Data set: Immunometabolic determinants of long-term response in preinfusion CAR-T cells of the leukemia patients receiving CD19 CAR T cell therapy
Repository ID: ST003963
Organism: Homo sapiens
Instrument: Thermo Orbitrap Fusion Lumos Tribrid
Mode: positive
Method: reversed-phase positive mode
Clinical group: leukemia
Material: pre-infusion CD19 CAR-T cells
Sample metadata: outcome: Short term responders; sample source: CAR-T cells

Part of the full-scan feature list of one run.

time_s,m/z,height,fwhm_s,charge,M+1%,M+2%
3,283.0304,1.3e6,13,-,-,-
3,114.0548,6.2e5,2,-,-,-
3,226.9753,1.7e5,4,-,-,-
3,125.0347,1.6e5,8,-,-,-
3,185.9485,1.5e5,4,-,-,-
4,177.0399,6.3e5,11,-,-,-
4,147.1129,4.5e5,24,-,-,-
4,151.0418,1.8e5,15,-,-,-
5,123.0553,1.5e6,4,-,-,-
5,130.0498,8.9e5,4,-,-,-
5,149.0598,6.7e5,20,-,-,-
5,115.0753,1.1e6,2,-,-,-
5,151.0242,8.2e5,16,-,-,-
5,155.1067,7.6e5,31,1,11,-
5,115.0501,7.1e5,49,-,-,-
5,169.0346,6.6e5,24,-,-,-
5,131.0815,5.1e5,15,-,-,-
5,173.0920,5.0e5,49,-,-,-
5,116.0705,4.1e5,49,-,-,-
5,116.0526,3.6e5,30,-,-,-
5,129.0546,3.5e5,21,-,-,-
5,183.1017,3.5e5,45,-,-,-
5,141.1022,2.0e5,22,-,-,-
5,202.0887,1.9e5,13,-,-,-
6,127.0866,1.2e6,11,1,9,-
6,129.0658,8.1e5,14,-,-,-
6,446.1207,7.8e5,50,-,-,-
6,129.1022,7.6e5,35,-,-,-
6,171.0763,7.4e5,48,-,-,-
6,111.0552,5.6e5,7,-,-,-
6,187.1078,3.6e5,49,-,-,-
6,156.0655,2.9e5,47,-,-,-
6,157.1336,1.7e5,5,-,-,-
7,129.0910,1.3e6,14,-,-,-
7,171.1379,1.2e6,26,1,14,-
7,139.1116,1.2e6,4,-,-,-
7,139.0753,1.1e6,39,-,-,-
7,157.1223,9.7e5,19,-,-,-
7,125.0961,9.6e5,11,-,-,-
7,127.0753,9.1e5,7,-,-,-
7,114.0549,9.0e5,4,-,-,-
7,167.1066,8.7e5,32,-,-,-
7,111.0804,8.5e5,5,1,10,-
7,113.0596,8.4e5,11,-,-,-
7,141.0910,8.3e5,26,-,-,-
7,153.0911,7.9e5,41,1,13,-
7,169.1223,7.8e5,26,-,-,-
7,123.1168,7.4e5,9,1,12,-
7,113.0709,6.4e5,38,-,-,-
7,131.0523,6.3e5,8,-,-,-
7,143.0703,4.9e5,39,-,-,-
7,128.0706,4.1e5,47,-,-,-
7,169.1586,3.1e5,21,-,-,-
7,138.0661,2.5e5,30,-,-,-
7,211.1329,2.5e5,49,-,-,-
7,151.0502,2.4e5,20,-,-,-
7,171.1127,2.2e5,21,-,-,-
7,115.0574,2.0e5,21,-,-,-
7,136.9708,2.0e5,15,-,-,-
7,209.1536,1.9e5,30,-,-,-
7,143.0886,1.8e5,18,-,-,-
7,185.1537,6.4e5,41,-,-,-
7,145.0608,2.6e5,45,-,-,-
7,138.9688,2.2e5,11,-,-,-
7,167.9770,2.1e5,17,-,-,-
7,108.0444,2.0e5,48,-,-,-
8,139.9821,1.2e6,45,-,-,-
9,137.0708,2.7e5,14,-,-,-
9,114.0549,1.0e6,5,-,-,-
9,127.0753,8.2e5,4,-,-,-
9,165.0910,4.6e5,33,-,-,-
9,122.0601,2.9e5,36,-,-,-
9,136.0756,2.6e5,30,-,-,-
10,125.0709,4.6e5,48,-,-,-
10,155.0703,4.2e5,45,-,-,-
10,174.0761,1.9e5,41,-,-,-
10,149.0347,1.6e5,41,-,-,-
10,113.1072,1.2e6,4,-,-,-
10,157.0608,4.0e5,45,-,-,-
10,140.0705,2.2e5,15,-,-,-
11,137.1324,1.1e6,6,-,-,-
11,111.0804,7.2e5,13,-,-,-
11,115.0865,6.6e5,16,-,-,-
11,144.0656,4.3e5,48,-,-,-
11,181.1224,4.3e5,42,-,-,-
11,110.0600,2.7e5,47,-,-,-
11,117.0546,2.2e5,48,-,-,-
11,151.0354,1.5e5,7,-,-,-
11,141.0658,1.1e6,27,-,-,-
11,135.0440,1.0e6,4,-,-,-
11,127.0390,7.7e5,49,-,-,-
11,181.1588,6.4e5,45,1,15,-
11,183.1745,5.4e5,43,-,-,-
11,127.0502,5.2e5,45,-,-,-
11,113.0233,4.9e5,48,-,-,-
11,112.0392,3.4e5,49,-,-,-
11,159.0764,3.3e5,39,-,-,-
11,201.1234,2.7e5,49,-,-,-
11,201.0871,2.1e5,47,-,-,-
11,224.0683,1.8e5,6,-,-,-
11,129.0731,1.6e5,23,-,-,-
11,241.2164,1.6e5,45,-,-,-
12,125.0363,4.6e5,9,-,-,-
13,127.0753,7.1e5,3,-,-,-
13,175.1077,1.7e5,46,-,-,-
13,136.0393,1.6e5,40,-,-,-
13,113.1073,1.1e6,15,-,-,-
13,157.0859,4.0e5,42,-,-,-
14,153.0659,3.2e5,48,-,-,-
14,213.1485,2.8e5,47,-,-,-
14,139.0865,1.6e5,47,-,-,-
14,137.1324,9.8e5,12,-,-,-
14,124.0393,8.3e5,23,-,-,-
14,131.0522,6.1e5,6,-,-,-
14,197.1173,2.4e5,30,-,-,-
14,102.0549,1.7e5,32,-,-,-
14,173.0808,1.7e5,24,-,-,-
14,171.0652,1.6e5,42,-,-,-
14,211.1693,1.5e5,11,-,-,-
15,113.0596,6.6e5,32,-,-,-
15,197.1537,6.0e5,48,-,-,-
15,169.0859,4.9e5,41,-,-,-
15,171.1015,3.6e5,41,-,-,-
15,462.1467,3.0e5,45,-,-,-
15,114.0913,2.4e5,49,-,-,-
15,610.1838,2.2e5,39,-,-,-
15,159.0652,2.2e5,45,-,-,-
16,113.0345,9.6e5,31,-,-,-
16,130.0498,8.1e5,4,-,-,-
16,111.0552,5.6e5,42,-,-,-
16,116.1069,2.5e5,50,-,-,-
16,125.0363,5.1e5,6,-,-,-
16,115.0389,2.7e5,49,-,-,-
17,118.9426,7.4e5,35,-,-,-
17,126.0549,6.5e5,17,-,-,-
17,178.2848,3.2e5,8,-,-,-
17,145.1336,2.6e5,48,-,-,-
18,327.0083,5.9e5,49,-,-,-
18,268.1041,2.6e5,47,-,-,-
18,167.0815,2.3e5,41,-,-,-
18,140.0705,2.2e5,7,-,-,-
18,242.2017,2.2e5,43,-,-,-
19,129.0658,7.1e5,10,-,-,-
19,137.0708,2.5e5,8,-,-,-
20,130.0498,8.2e5,5,-,-,-
20,157.0971,6.3e5,49,-,-,-
20,132.0655,6.1e5,48,-,-,-
20,185.0922,5.8e5,48,-,-,-
20,131.0523,5.8e5,10,-,-,-
20,138.0549,3.5e5,48,-,-,-
20,137.0790,1.9e5,46,-,-,-
20,118.0498,1.6e5,47,-,-,-
20,170.0811,4.9e5,48,-,-,-
20,123.1168,4.5e5,6,-,-,-
20,183.0765,2.3e5,45,-,-,-
21,114.0549,8.9e5,9,-,-,-
21,122.0964,1.5e5,47,-,-,-
21,199.1078,1.5e5,30,-,-,-
22,126.0549,7.0e5,4,-,-,-
22,155.0815,6.7e5,48,-,-,-
22,125.0363,6.6e5,10,-,-,-
22,115.0865,6.5e5,33,-,-,-
22,145.0680,6.1e5,49,-,-,-
22,145.0496,4.8e5,48,-,-,-
22,145.0972,3.7e5,48,-,-,-
22,160.0604,2.8e5,38,-,-,-
22,167.0895,2.7e5,43,-,-,-
22,161.0920,2.3e5,37,-,-,-
22,169.0971,2.1e5,47,-,-,-
22,213.1849,2.0e5,42,-,-,-
22,121.0841,1.9e5,29,-,-,-
22,173.1284,6.7e5,48,-,-,-
22,169.0607,2.9e5,48,-,-,-
22,144.0849,1.6e5,48,-,-,-
23,329.0053,5.9e5,49,-,-,-
23,371.0792,3.4e5,47,-,-,-
23,130.0079,4.8e5,26,-,-,-
23,123.1168,4.2e5,4,-,-,-
23,235.1694,3.1e5,48,-,-,-
25,114.0548,7.9e5,4,-,-,-
25,135.9453,6.6e5,18,-,-,-
25,136.9531,2.9e5,44,-,-,-
25,129.0545,2.7e5,27,-,-,-
25,160.1161,2.0e5,48,-,-,-
25,310.1145,1.7e5,46,-,-,-
26,137.1324,9.9e5,5,-,-,-
27,140.0705,1.7e5,5,-,-,-
27,611.1846,1.5e5,35,1,58,-
28,137.0708,2.0e5,5,-,-,-
28,199.0965,1.5e5,41,-,-,-
29,114.0549,7.7e5,5,-,-,-
30,113.1072,9.0e5,8,-,-,-
30,130.0498,7.9e5,10,-,-,-
30,126.0549,6.2e5,10,-,-,-
31,139.0501,4.5e5,4,-,-,-
31,224.0683,1.7e5,7,-,-,-
31,135.9453,7.2e5,4,-,-,-
31,137.0707,1.9e5,2,-,-,-
31,177.9562,1.5e5,43,-,-,-
32,141.0658,1.0e6,22,-,-,-
32,125.0363,6.2e5,12,-,-,-
32,390.1120,1.6e5,6,-,-,-
32,114.0549,7.5e5,10,-,-,-
32,163.1328,1.6e5,35,-,-,-
33,127.0753,4.8e5,8,-,-,-
34,373.0807,1.4e6,50,-,-,-
34,107.9504,2.5e5,39,-,-,-
35,137.1324,9.6e5,7,-,-,-
35,268.9784,7.1e5,51,-,-,-
35,113.9636,1.4e6,2,-,-,-
35,130.0498,7.4e5,5,-,-,-
36,229.0016,4.5e5,41,-,-,-
36,178.2850,3.1e5,12,-,-,-
36,473.4397,1.8e5,10,-,-,-
36,213.9226,1.6e5,32,-,-,-
37,129.0658,6.9e5,15,-,-,-
37,113.1072,8.1e5,4,-,-,-
37,389.1118,5.5e5,38,-,-,-
37,139.0501,4.8e5,16,-,-,-
38,124.0393,7.4e5,19,-,-,-
38,137.0709,2.1e5,18,-,-,-
38,109.1011,5.5e5,16,-,-,-
38,536.1653,4.1e5,46,1,49,-
38,520.1394,3.9e5,47,-,-,-
39,241.1983,1.3e6,49,-,-,-
39,116.9661,4.7e5,39,-,-,-
39,447.1180,4.5e5,49,-,-,-
39,113.0345,8.6e5,19,-,-,-
39,130.0498,8.4e5,4,-,-,-
39,115.0753,3.8e5,17,-,-,-
40,375.0956,6.8e5,50,1,24,-
41,143.0339,2.5e5,48,-,-,-
42,137.1324,9.8e5,5,-,-,-
42,130.0498,7.2e5,11,-,-,-
42,129.0658,6.6e5,10,-,-,-
42,131.0523,4.3e5,10,-,-,-
42,126.1365,1.8e5,42,-,-,-
42,135.0747,1.5e5,43,-,-,-
43,125.0364,5.4e5,10,-,-,-
43,114.0549,7.0e5,10,-,-,-
43,171.1491,2.6e5,48,-,-,-
44,227.2191,7.0e5,37,-,-,-
44,163.9402,4.9e5,39,-,-,-
44,130.0165,1.2e6,3,-,-,-
44,113.0709,4.1e5,10,-,-,-
44,374.0810,4.0e5,50,-,-,-
45,371.0655,1.6e5,9,-,-,-
46,137.1324,9.7e5,7,-,-,-
46,286.9890,2.1e5,47,-,-,-
46,110.0115,2.0e5,5,-,-,-
46,120.0556,1.9e5,46,-,-,-
46,146.1652,1.7e5,9,-,-,-
47,100.0243,1.0e6,3,-,-,-
47,232.9284,3.1e5,6,-,-,-
47,244.9466,1.5e5,5,-,-,-
47,107.0008,1.2e6,4,-,-,-
47,241.9997,1.0e6,6,1,21,33
47,152.0360,8.7e5,6,-,-,-
47,239.9668,4.6e5,6,-,-,-
47,261.0053,3.0e5,4,-,-,-
47,225.9867,2.4e5,4,-,-,-
47,330.9310,2.3e5,5,-,-,-
47,126.9897,2.2e5,6,-,-,-
47,170.0298,2.2e5,5,-,-,-
47,149.0233,2.0e5,21,-,-,-
47,288.9556,1.7e5,4,-,-,-
47,192.9845,1.6e5,5,-,-,-
47,195.1227,1.6e5,45,-,-,-
47,155.0303,1.5e5,5,-,-,-
48,118.0862,1.4e6,5,-,-,-
48,223.9890,9.4e5,6,-,-,-
48,219.9846,5.8e5,5,-,-,-
48,201.9738,5.1e5,6,-,-,-
48,234.9613,4.5e5,6,-,-,-
48,132.0141,3.6e5,6,-,-,-
48,123.0403,3.6e5,6,-,-,-
48,115.0114,3.2e5,6,-,-,-
48,167.0128,2.9e5,6,-,-,-
48,246.2330,2.8e5,14,-,-,-
48,286.9585,2.7e5,6,-,-,-
48,224.9900,2.6e5,5,-,-,-
48,159.0138,2.4e5,6,-,-,-
48,225.5412,2.3e5,5,-,-,-
48,242.9947,2.1e5,4,-,-,-
48,171.0138,2.1e5,5,-,-,-
48,171.9918,1.9e5,6,-,-,-
48,398.9059,1.8e5,4,-,-,-
48,249.9257,1.7e5,6,-,-,-
48,232.9227,1.7e5,6,-,-,-
48,400.9021,1.5e5,4,-,-,-
48,106.0041,1.1e6,6,1,11,-
48,220.9813,5.3e5,6,-,-,-
48,147.0252,5.0e5,6,-,-,-
48,202.9705,4.9e5,5,-,-,-
48,169.0458,3.7e5,6,-,-,-
48,124.0244,3.6e5,5,-,-,-
48,214.9176,2.6e5,6,-,-,-
48,148.0186,2.6e5,4,-,-,-
48,218.9481,2.6e5,5,-,-,-
48,208.9547,2.1e5,5,-,-,-
48,207.0314,1.9e5,6,-,-,-
48,207.9854,1.9e5,6,-,-,-
48,198.9399,1.7e5,5,-,-,-
49,158.0028,1.3e6,5,-,-,-
49,100.0243,9.7e5,3,-,-,-
49,130.0079,8.9e5,5,-,-,-
49,142.0349,6.4e5,6,-,-,-
49,120.9808,6.3e5,6,-,-,-
49,114.9875,5.3e5,6,-,-,-
49,120.0236,4.4e5,6,-,-,-
49,184.9696,3.7e5,7,-,-,-
49,147.0139,3.7e5,6,-,-,-
49,114.0035,3.2e5,5,-,-,-
49,123.0139,2.8e5,5,-,-,-
49,192.9772,2.2e5,3,-,-,-
49,242.9475,1.8e5,5,-,-,-
49,215.9933,1.8e5,5,-,-,-
49,101.0251,1.7e5,5,-,-,-
49,257.9772,1.7e5,5,-,-,-
50,182.9025,6.5e5,4,-,-,-
50,148.9759,5.2e5,6,-,-,-
50,130.9654,3.2e5,5,-,-,-
50,106.9919,2.6e5,5,-,-,-
50,134.9868,2.5e5,4,-,-,-
50,102.0130,2.4e5,6,-,-,-
50,161.0295,2.2e5,5,-,-,-
50,217.9516,2.1e5,6,-,-,-
50,154.9075,1.5e5,3,-,-,-
50,149.9529,8.9e5,5,-,-,-
50,151.9497,5.3e5,6,-,-,-
50,153.9485,3.1e5,5,-,-,-
50,130.0862,2.7e5,9,-,-,-
50,174.0248,2.4e5,6,-,-,-
50,126.9368,2.2e5,4,-,-,-
50,118.9839,1.8e5,2,-,-,-
51,266.9276,8.9e5,2,-,-,-
51,152.9471,5.1e5,2,-,-,-
52,657.8728,1.4e6,3,1,63,-
52,699.8547,1.4e6,3,-,-,-
52,827.8419,1.3e6,3,-,-,-
52,733.8482,1.3e6,3,-,-,-
52,963.8154,1.2e6,3,-,-,-
52,623.8794,1.2e6,2,-,-,-
52,861.8345,1.2e6,3,1,55,-
52,767.8418,1.2e6,3,-,-,-
52,968.7947,1.2e6,3,-,-,-
52,971.8038,1.2e6,3,1,45,-
52,835.8299,1.1e6,2,-,-,-
52,801.8355,1.1e6,4,-,-,-
52,895.8288,1.1e6,3,-,-,-
52,903.8160,1.0e6,3,-,-,-
52,1031.8016,1.0e6,3,-,-,-
52,1099.7878,9.2e5,3,-,-,-
52,869.8221,9.1e5,3,-,-,-
52,1039.7908,8.3e5,2,-,-,-
52,1005.7972,7.5e5,3,-,-,-
52,1073.7854,6.6e5,2,-,-,-
52,1167.7748,6.0e5,2,-,-,-
52,304.8949,5.8e5,3,-,-,-
52,196.9613,5.3e5,3,-,-,-
52,440.8699,5.2e5,3,-,-,-
53,631.8675,1.0e6,3,-,-,-
53,937.8106,8.6e5,3,-,-,-
53,734.3499,4.0e5,2,-,-,-
53,995.8051,7.5e5,4,-,-,-
53,859.8322,7.3e5,3,-,-,-
53,175.0673,5.3e5,3,-,-,-
54,929.4885,1.2e6,3,-,-,-
54,1297.4107,1.2e6,2,3,153,-
54,1201.7702,1.1e6,3,-,-,-
54,757.8516,8.2e5,3,-,-,-
54,1269.7576,7.9e5,3,-,-,-
54,235.1306,5.5e5,4,-,-,-
55,1424.7186,1.4e6,2,-,-,-
55,1088.7926,1.4e6,4,-,-,-
55,1349.2442,1.4e6,2,2,85,-
55,1025.7924,1.4e6,2,-,-,-
55,1252.0870,1.4e6,2,-,-,-
55,1043.1350,1.3e6,2,-,-,-
55,1184.4347,1.3e6,2,-,-,-
55,1337.4105,1.3e6,2,-,-,-
55,1153.2694,1.3e6,2,2,109,-
55,100.7581,1.2e6,3,-,-,-
55,472.9023,1.2e6,3,-,-,-
55,1388.0604,1.1e6,2,-,-,-
55,1187.7620,1.0e6,2,-,-,-
55,1320.0720,1.0e6,2,-,-,-
55,952.4852,9.5e5,3,-,-,-
55,655.8706,9.5e5,3,-,-,-
55,1357.2314,9.0e5,2,-,-,-
55,1207.4287,7.4e5,2,-,-,-
55,181.0948,7.3e5,6,-,-,-
55,791.8445,6.9e5,3,-,-,-
55,532.8952,1.3e6,3,-,-,-
55,961.8113,1.0e6,2,-,-,-
56,154.0475,1.1e6,6,-,-,-
56,167.0678,9.4e5,6,-,-,-
56,541.1212,1.2e6,5,-,-,-
56,185.0422,1.1e6,6,-,-,-
56,350.9873,8.4e5,6,-,-,-
